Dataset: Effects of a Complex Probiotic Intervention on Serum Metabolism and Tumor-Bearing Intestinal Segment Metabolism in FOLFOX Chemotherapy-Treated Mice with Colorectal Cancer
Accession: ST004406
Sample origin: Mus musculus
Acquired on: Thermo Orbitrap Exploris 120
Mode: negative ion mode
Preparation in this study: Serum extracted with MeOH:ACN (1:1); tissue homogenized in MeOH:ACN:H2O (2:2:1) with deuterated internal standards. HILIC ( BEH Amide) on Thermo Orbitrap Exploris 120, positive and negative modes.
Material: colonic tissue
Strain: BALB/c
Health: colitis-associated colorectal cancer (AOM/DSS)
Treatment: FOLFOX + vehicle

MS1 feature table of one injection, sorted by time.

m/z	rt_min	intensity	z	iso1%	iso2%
591.007	0.50	7.1e5	-	-	-
273.001	0.50	6.8e5	-	-	-
279.613	0.50	5.2e5	-	-	-
840.954	0.50	5.1e5	-	-	-
239.016	0.50	4.9e5	-	-	-
501.947	0.50	4.9e5	-	-	-
395.045	0.50	4.9e5	-	-	-
599.281	0.50	4.9e5	-	-	-
743.290	0.50	4.2e5	-	-	-
818.971	0.50	4.0e5	-	-	-
625.297	0.50	3.9e5	-	-	-
538.319	0.50	3.6e5	-	-	-
226.959	0.50	3.4e5	-	-	-
330.996	0.50	3.4e5	-	-	-
485.972	0.50	3.4e5	-	-	-
635.199	0.50	3.2e5	-	-	-
824.981	0.50	3.1e5	-	-	-
147.066	0.50	3.0e5	-	-	-
338.269	0.50	2.9e5	-	-	-
509.150	0.50	2.9e5	-	-	-
633.182	0.50	2.4e5	-	-	-
216.943	0.50	2.4e5	-	-	-
563.208	0.50	2.1e5	-	-	-
196.985	0.50	2.1e5	-	-	-
956.546	0.50	2.0e5	-	-	-
253.143	0.50	2.0e5	-	-	-
168.954	0.50	1.6e5	-	-	-
199.021	0.51	1.6e6	-	-	-
135.029	0.51	1.2e6	-	-	-
721.308	0.51	9.7e5	1	38	-
309.986	0.51	8.6e5	-	-	-
644.936	0.51	7.7e5	-	-	-
541.227	0.51	6.5e5	1	42	-
214.995	0.51	5.0e5	-	-	-
948.577	0.51	4.5e5	1	51	-
254.990	0.51	4.1e5	-	-	-
974.593	0.51	4.1e5	-	-	-
856.928	0.51	3.9e5	-	-	-
199.133	0.51	3.7e5	-	-	-
271.006	0.51	3.6e5	-	-	-
359.185	0.51	3.3e5	-	-	-
198.933	0.51	2.8e5	-	-	-
159.965	0.51	2.8e5	-	-	-
515.193	0.51	2.4e5	-	-	-
759.264	0.51	2.3e5	-	-	-
181.011	0.51	2.3e5	-	-	-
273.980	0.51	2.2e5	-	-	-
159.029	0.51	2.2e5	-	-	-
336.253	0.51	2.1e5	-	-	-
385.000	0.51	2.0e5	-	-	-
438.951	0.51	2.0e5	-	-	-
482.999	0.51	1.9e5	-	-	-
143.034	0.51	1.9e5	-	-	-
349.076	0.51	1.8e5	-	-	-
638.256	0.51	1.6e5	-	-	-
406.114	0.51	1.6e5	-	-	-
422.977	0.51	1.4e5	-	-	-
296.007	0.52	1.1e6	-	-	-
423.236	0.52	1.1e6	1	29	-
201.996	0.52	8.9e5	-	-	-
168.102	0.52	6.8e5	-	-	-
111.947	0.52	5.9e5	-	-	-
511.272	0.52	5.8e5	-	-	-
251.999	0.52	5.8e5	-	-	-
143.991	0.52	5.3e5	-	-	-
426.211	0.52	4.0e5	-	-	-
688.299	0.52	3.8e5	-	-	-
217.970	0.52	3.6e5	-	-	-
517.282	0.52	2.7e5	-	-	-
194.990	0.52	2.4e5	-	-	-
312.253	0.52	2.4e5	-	-	-
498.972	0.52	2.0e5	-	-	-
1136.574	0.52	1.7e5	-	-	-
425.254	0.52	1.6e5	-	-	-
156.990	0.53	1.5e6	-	-	-
79.957	0.53	1.5e6	-	-	-
106.041	0.53	1.5e6	-	-	-
174.055	0.53	9.8e5	-	-	-
538.081	0.53	8.7e5	-	-	-
201.025	0.53	5.6e5	-	-	-
175.024	0.53	5.5e5	-	-	-
686.283	0.53	4.1e5	1	39	-
348.070	0.53	2.5e5	-	-	-
89.021	0.53	2.5e5	-	-	-
144.045	0.53	2.3e5	-	-	-
186.088	0.53	2.0e5	-	-	-
127.076	0.53	2.0e5	-	-	-
227.128	0.53	1.9e5	-	-	-
350.084	0.53	1.3e5	-	-	-
187.133	0.54	1.2e6	-	-	-
207.050	0.54	9.4e5	-	-	-
151.051	0.54	8.8e5	-	-	-
211.071	0.54	6.7e5	-	-	-
185.117	0.54	4.8e5	-	-	-
315.253	0.54	3.3e5	-	-	-
114.055	0.54	2.2e5	-	-	-
193.022	0.55	8.8e5	-	-	-
970.561	0.55	5.5e5	1	58	-
381.030	0.55	5.1e5	-	-	-
946.563	0.55	5.1e5	1	49	-
510.251	0.55	4.5e5	-	-	-
137.986	0.55	2.5e5	-	-	-
937.524	0.55	2.4e5	-	-	-
497.165	0.55	2.2e5	-	-	-
913.525	0.55	1.8e5	-	-	-
226.995	0.56	8.0e5	-	-	-
494.256	0.56	5.6e5	-	-	-
302.061	0.56	5.1e5	-	-	-
241.072	0.56	4.3e5	-	-	-
336.147	0.56	3.5e5	-	-	-
982.597	0.56	3.4e5	-	-	-
194.048	0.56	2.1e5	-	-	-
257.076	0.56	2.0e5	-	-	-
281.574	0.56	1.8e5	-	-	-
164.035	0.56	1.2e5	-	-	-
918.592	0.57	1.3e6	1	51	-
998.593	0.57	1.2e6	1	53	19
944.608	0.57	1.2e6	-	-	-
163.076	0.57	6.9e5	-	-	-
962.536	0.57	6.0e5	1	60	-
416.228	0.57	4.4e5	-	-	-
996.577	0.57	4.2e5	1	42	-
1022.592	0.57	4.1e5	-	-	-
964.552	0.57	3.7e5	-	-	-
980.584	0.57	3.7e5	-	-	-
827.551	0.57	3.2e5	1	45	-
209.031	0.57	3.1e5	-	-	-
978.566	0.57	3.1e5	-	-	-
187.097	0.57	2.7e5	-	-	-
994.561	0.57	2.2e5	-	-	-
283.190	0.57	1.9e5	-	-	-
175.097	0.57	1.6e5	-	-	-
871.575	0.58	1.4e6	1	61	18
852.609	0.58	1.2e6	1	43	-
890.589	0.58	1.1e6	1	43	-
850.594	0.58	8.1e5	1	55	-
848.578	0.58	7.4e5	1	51	-
147.011	0.58	6.8e5	-	-	-
80.279	0.58	5.7e5	-	-	-
270.206	0.58	5.6e5	-	-	-
916.577	0.58	5.3e5	1	66	-
145.086	0.58	4.8e5	-	-	-
364.178	0.58	4.3e5	-	-	-
811.518	0.58	3.7e5	-	-	-
966.567	0.58	2.7e5	-	-	-
345.205	0.58	2.0e5	-	-	-
255.159	0.58	1.5e5	-	-	-
201.112	0.58	1.5e5	-	-	-
241.082	0.59	1.1e6	-	-	-
85.837	0.59	9.4e5	-	-	-
896.640	0.59	9.1e5	1	50	-
798.540	0.59	7.6e5	1	38	-
954.567	0.59	6.8e5	-	-	-
952.551	0.59	5.9e5	-	-	-
888.574	0.59	5.6e5	-	-	-
96.512	0.59	5.4e5	-	-	-
936.521	0.59	5.0e5	-	-	-
173.117	0.59	4.7e5	-	-	-
86.061	0.59	4.7e5	-	-	-
854.580	0.59	4.5e5	1	58	-
85.948	0.59	4.4e5	-	-	-
304.077	0.59	4.4e5	-	-	-
810.505	0.59	3.2e5	-	-	-
211.046	0.59	3.2e5	-	-	-
96.624	0.59	2.6e5	-	-	-
86.172	0.59	2.4e5	-	-	-
477.260	0.59	2.3e5	-	-	-
809.504	0.59	2.2e5	-	-	-
151.039	0.59	2.0e5	-	-	-
813.532	0.59	2.0e5	-	-	-
85.613	0.59	2.0e5	-	-	-
213.112	0.59	1.6e5	-	-	-
760.525	0.61	1.2e6	1	46	-
843.547	0.61	1.0e6	1	51	-
938.543	0.61	9.4e5	-	-	-
83.394	0.61	9.1e5	-	-	-
83.058	0.61	9.0e5	-	-	-
83.281	0.61	8.6e5	-	-	-
826.594	0.61	8.0e5	1	46	-
744.494	0.61	7.3e5	1	55	-
963.568	0.61	6.1e5	-	-	-
145.050	0.61	5.8e5	-	-	-
922.537	0.61	5.6e5	1	60	-
142.060	0.61	5.1e5	-	-	-
180.015	0.61	5.1e5	-	-	-
734.510	0.61	4.8e5	1	47	-
83.505	0.61	4.5e5	-	-	-
935.535	0.61	4.1e5	-	-	-
732.494	0.61	3.3e5	-	-	-
785.504	0.61	2.6e5	-	-	-
359.185	0.61	2.5e5	-	-	-
1124.750	0.61	2.5e5	1	77	-
405.187	0.61	2.4e5	-	-	-
448.245	0.61	2.3e5	-	-	-
758.510	0.61	1.9e5	-	-	-
251.127	0.61	1.7e5	-	-	-
720.494	0.62	1.5e6	1	46	-
937.553	0.62	1.3e6	-	-	-
155.020	0.62	1.2e6	-	-	-
559.302	0.62	1.2e6	1	32	-
109.040	0.62	1.1e6	-	-	-
80.391	0.62	1.0e6	-	-	-
708.494	0.62	9.2e5	1	40	-
847.577	0.62	7.9e5	-	-	-
233.117	0.62	7.1e5	-	-	-
1102.762	0.62	6.5e5	1	59	-
93.398	0.62	6.3e5	-	-	-
928.552	0.62	6.3e5	-	-	-
845.563	0.62	6.1e5	-	-	-
920.523	0.62	5.1e5	1	50	-
800.580	0.62	4.5e5	-	-	-
924.554	0.62	3.7e5	1	62	-
828.608	0.62	3.6e5	-	-	-
93.845	0.62	3.6e5	-	-	-
93.509	0.62	3.1e5	-	-	-
93.621	0.62	2.8e5	-	-	-
87.614	0.62	2.6e5	-	-	-
321.090	0.62	2.5e5	-	-	-
1126.764	0.62	2.3e5	-	-	-
132.048	0.62	2.2e5	-	-	-
183.102	0.62	2.1e5	-	-	-
201.149	0.62	1.9e5	-	-	-
103.003	0.62	1.8e5	-	-	-
147.044	0.62	1.8e5	-	-	-
472.245	0.62	1.4e5	-	-	-
557.285	0.63	1.6e6	1	31	-
1074.733	0.63	1.0e6	1	78	43
515.265	0.63	9.9e5	1	19	-
1100.747	0.63	7.4e5	1	56	-
1098.733	0.63	6.6e5	1	72	-
533.286	0.63	6.0e5	1	37	-
256.076	0.63	5.8e5	-	-	-
972.576	0.63	5.2e5	1	34	-
802.598	0.63	5.1e5	-	-	-
694.478	0.63	4.6e5	1	55	-
87.838	0.63	4.2e5	-	-	-
838.557	0.63	4.1e5	1	60	-
300.038	0.63	3.6e5	-	-	-
163.025	0.63	3.3e5	-	-	-
718.478	0.63	2.7e5	-	-	-
93.957	0.63	2.3e5	-	-	-
647.873	0.63	1.9e5	-	-	-
189.128	0.63	1.9e5	-	-	-
87.949	0.63	1.8e5	-	-	-
175.035	0.63	1.5e5	-	-	-
315.195	0.64	1.3e6	1	21	-
339.057	0.64	1.0e6	-	-	-
329.174	0.64	7.9e5	-	-	-
911.535	0.64	6.7e5	-	-	-
804.612	0.64	6.5e5	-	-	-
401.238	0.64	3.0e5	-	-	-
760.489	0.64	2.9e5	-	-	-
475.264	0.64	1.5e5	-	-	-
529.255	0.64	1.4e5	-	-	-
939.569	0.65	1.5e6	-	-	-
940.557	0.65	1.1e6	-	-	-
479.276	0.65	1.0e6	-	-	-
85.171	0.65	9.6e5	-	-	-
814.558	0.65	9.3e5	1	52	-
896.525	0.65	9.2e5	1	56	25
955.564	0.65	8.8e5	1	62	-
941.582	0.65	7.2e5	1	86	-
179.034	0.65	6.7e5	-	-	-
307.094	0.65	5.1e5	-	-	-
84.723	0.65	4.9e5	-	-	-
912.521	0.65	4.7e5	-	-	-
85.283	0.65	4.5e5	-	-	-
454.224	0.65	4.4e5	1	40	-
1118.758	0.65	4.2e5	1	68	-
535.302	0.65	4.2e5	-	-	-
634.865	0.65	4.1e5	2	43	-
82.057	0.65	3.9e5	-	-	-
633.859	0.65	3.6e5	2	57	-
501.298	0.65	3.3e5	-	-	-
84.947	0.65	3.2e5	-	-	-
979.563	0.65	3.0e5	-	-	-
189.112	0.65	2.5e5	-	-	-
696.493	0.65	2.5e5	-	-	-
1114.728	0.65	2.5e5	-	-	-
114.936	0.65	2.3e5	-	-	-
285.062	0.65	2.2e5	-	-	-
84.835	0.65	2.1e5	-	-	-
478.283	0.65	2.1e5	-	-	-
703.440	0.65	2.0e5	-	-	-
85.059	0.65	1.7e5	-	-	-
77.837	0.65	1.7e5	-	-	-
975.597	0.65	1.6e5	-	-	-
953.547	0.66	8.9e5	-	-	-
90.731	0.66	8.3e5	-	-	-
387.192	0.66	5.8e5	-	-	-
981.580	0.66	5.5e5	1	82	-
916.554	0.66	5.5e5	-	-	-
946.562	0.66	5.2e5	1	47	-
736.489	0.66	4.6e5	1	47	-
90.955	0.66	4.3e5	-	-	-
948.576	0.66	4.2e5	-	-	-
329.232	0.66	3.7e5	-	-	-
241.003	0.66	2.4e5	-	-	-
339.020	0.66	2.3e5	-	-	-
82.281	0.66	2.3e5	-	-	-
82.505	0.66	2.2e5	-	-	-
91.066	0.66	2.0e5	-	-	-
803.597	0.66	1.9e5	-	-	-
271.205	0.66	1.6e5	-	-	-
537.317	0.66	1.5e5	-	-	-
223.027	0.66	1.4e5	-	-	-
383.242	0.67	1.0e6	1	24	-
101.060	0.67	7.3e5	-	-	-
891.569	0.67	4.8e5	-	-	-
90.842	0.67	3.8e5	-	-	-
446.238	0.67	3.7e5	-	-	-
830.586	0.67	3.6e5	1	73	-
125.060	0.67	3.5e5	-	-	-
165.041	0.67	3.2e5	-	-	-
447.204	0.67	2.4e5	-	-	-
966.578	0.67	2.3e5	1	67	-
805.572	0.67	2.2e5	-	-	-
829.531	0.67	1.9e5	-	-	-
173.035	0.67	1.7e5	-	-	-
356.097	0.67	1.5e5	-	-	-
223.996	0.67	1.4e5	-	-	-
133.050	0.68	9.9e5	-	-	-
929.548	0.68	8.8e5	1	55	-
290.062	0.68	7.2e5	-	-	-
525.232	0.68	7.1e5	-	-	-
480.280	0.68	3.4e5	-	-	-
889.557	0.68	3.1e5	-	-	-
256.579	0.68	2.2e5	-	-	-
892.556	0.68	2.2e5	-	-	-
393.227	0.68	2.2e5	-	-	-
263.041	0.68	1.7e5	-	-	-
227.066	0.69	1.3e6	1	14	-
931.568	0.69	8.5e5	1	50	-
287.087	0.69	6.2e5	-	-	-
130.087	0.69	3.7e5	-	-	-
350.144	0.69	3.5e5	-	-	-
501.287	0.69	3.1e5	1	45	-
918.570	0.69	1.7e5	-	-	-
231.159	0.69	1.7e5	-	-	-
146.024	0.69	1.7e5	-	-	-
301.216	0.69	1.5e5	-	-	-
574.284	0.69	1.4e5	-	-	-
180.033	0.71	1.4e6	-	-	-
716.519	0.71	1.4e6	1	36	-
821.560	0.71	1.1e6	1	50	-
933.582	0.71	9.1e5	-	-	-
157.086	0.71	8.4e5	-	-	-
187.133	0.71	7.8e5	-	-	-
439.232	0.71	3.8e5	-	-	-
397.258	0.71	3.4e5	-	-	-
804.567	0.71	3.0e5	-	-	-
411.273	0.71	2.9e5	-	-	-
518.274	0.71	2.7e5	-	-	-
163.112	0.71	2.7e5	-	-	-
802.554	0.71	2.7e5	-	-	-
315.082	0.71	2.6e5	-	-	-
103.035	0.71	2.6e5	-	-	-
294.045	0.71	2.5e5	-	-	-
446.274	0.71	2.1e5	-	-	-
229.012	0.71	2.0e5	-	-	-
936.580	0.71	1.9e5	-	-	-
175.097	0.71	1.6e5	-	-	-
239.076	0.71	1.5e5	-	-	-
367.098	0.72	8.8e5	-	-	-
905.548	0.72	5.3e5	-	-	-
543.240	0.72	4.2e5	-	-	-
846.575	0.72	3.7e5	-	-	-
257.175	0.72	3.4e5	-	-	-
293.050	0.72	3.3e5	-	-	-
688.489	0.72	2.7e5	-	-	-
907.564	0.72	2.7e5	-	-	-
702.346	0.72	2.1e5	-	-	-
323.116	0.72	2.1e5	-	-	-
304.102	0.72	1.8e5	-	-	-
306.250	0.72	1.5e5	-	-	-
471.257	0.72	1.4e5	-	-	-
844.565	0.73	4.2e5	-	-	-
472.290	0.73	4.1e5	-	-	-
700.331	0.73	3.4e5	-	-	-
795.545	0.73	3.2e5	-	-	-
91.055	0.73	2.9e5	-	-	-
144.030	0.73	2.5e5	-	-	-
712.489	0.73	2.5e5	-	-	-
314.017	0.73	2.2e5	-	-	-
990.588	0.73	1.9e5	-	-	-
872.594	0.73	1.7e5	-	-	-
495.273	0.73	1.5e5	-	-	-
112.003	0.74	3.8e5	-	-	-
470.274	0.74	3.6e5	-	-	-
795.541	0.74	3.5e5	-	-	-
305.170	0.74	3.0e5	-	-	-
915.539	0.74	2.9e5	-	-	-
260.040	0.74	2.7e5	-	-	-
296.991	0.74	2.7e5	-	-	-
280.066	0.74	2.3e5	-	-	-
380.045	0.74	1.6e5	-	-	-
94.980	0.75	1.4e6	-	-	-
250.056	0.75	1.2e6	-	-	-
118.014	0.75	1.1e6	-	-	-
205.028	0.75	1.1e6	-	-	-
